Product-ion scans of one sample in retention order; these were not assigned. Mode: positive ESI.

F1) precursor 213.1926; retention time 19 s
ProductMz           Relative intensity
---------------------------------------
85.037              54
88.109              1000
127.082             87
130.926             31
154.079             41
167.078             35
170.076             105
171.066             36
196.116             90
198.068             74

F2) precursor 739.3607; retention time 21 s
ProductMz           Relative intensity
---------------------------------------
112.896             276
114.893             155
268.830             137
270.827             124
292.878             253
294.873             138
580.694             98
660.439             105
686.433             138
739.357             1000

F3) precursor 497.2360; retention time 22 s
ProductMz           Relative intensity
---------------------------------------
136.940             425
218.942             299
234.917             209
299.042             48
300.946             119
301.041             46
316.921             462
332.896             110
398.922             181
497.234             1000

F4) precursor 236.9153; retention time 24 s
ProductMz           Relative intensity
---------------------------------------
136.940             520
138.938             1000
236.916             332

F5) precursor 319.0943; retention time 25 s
ProductMz           Relative intensity
---------------------------------------
94.930              18
136.941             162
138.939             296
176.933             9
218.944             74
220.941             147
234.917             12
236.915             82
274.910             24
319.095             1000

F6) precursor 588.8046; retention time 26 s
ProductMz           Relative intensity
---------------------------------------
176.877             174
283.050             1000
285.048             240
392.904             249
425.140             769
447.082             277
490.831             390
491.088             183
507.079             287
545.060             184

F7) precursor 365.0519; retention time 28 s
ProductMz           Relative intensity
---------------------------------------
267.076             112
283.051             1000
305.105             65
365.053             291

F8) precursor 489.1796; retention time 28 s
ProductMz           Relative intensity
---------------------------------------
102.128             24
283.050             1000
489.180             106

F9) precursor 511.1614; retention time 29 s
ProductMz           Relative intensity
---------------------------------------
267.078             124
283.050             763
285.048             19
305.109             16
427.142             18
429.153             18
451.219             91
511.163             1000

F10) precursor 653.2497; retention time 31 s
ProductMz           Relative intensity
---------------------------------------
267.075             175
409.161             84
425.136             1000
437.193             43
453.153             30
453.171             51
609.172             30
653.246             661

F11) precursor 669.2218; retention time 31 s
ProductMz           Relative intensity
---------------------------------------
283.049             795
425.134             1000
437.195             54
453.168             175
454.159             36
455.169             44
669.218             814

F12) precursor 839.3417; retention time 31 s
ProductMz           Relative intensity
---------------------------------------
425.135             495
453.165             1000
839.336             120

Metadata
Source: Homo sapiens
Study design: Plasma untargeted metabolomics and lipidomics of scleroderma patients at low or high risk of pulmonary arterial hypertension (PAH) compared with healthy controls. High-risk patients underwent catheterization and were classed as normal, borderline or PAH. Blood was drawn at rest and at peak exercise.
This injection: method: reversed-phase LC-MS, positive mode, QTOF; treatment: peak exercise; material: plasma; clinical group: healthy control
Study: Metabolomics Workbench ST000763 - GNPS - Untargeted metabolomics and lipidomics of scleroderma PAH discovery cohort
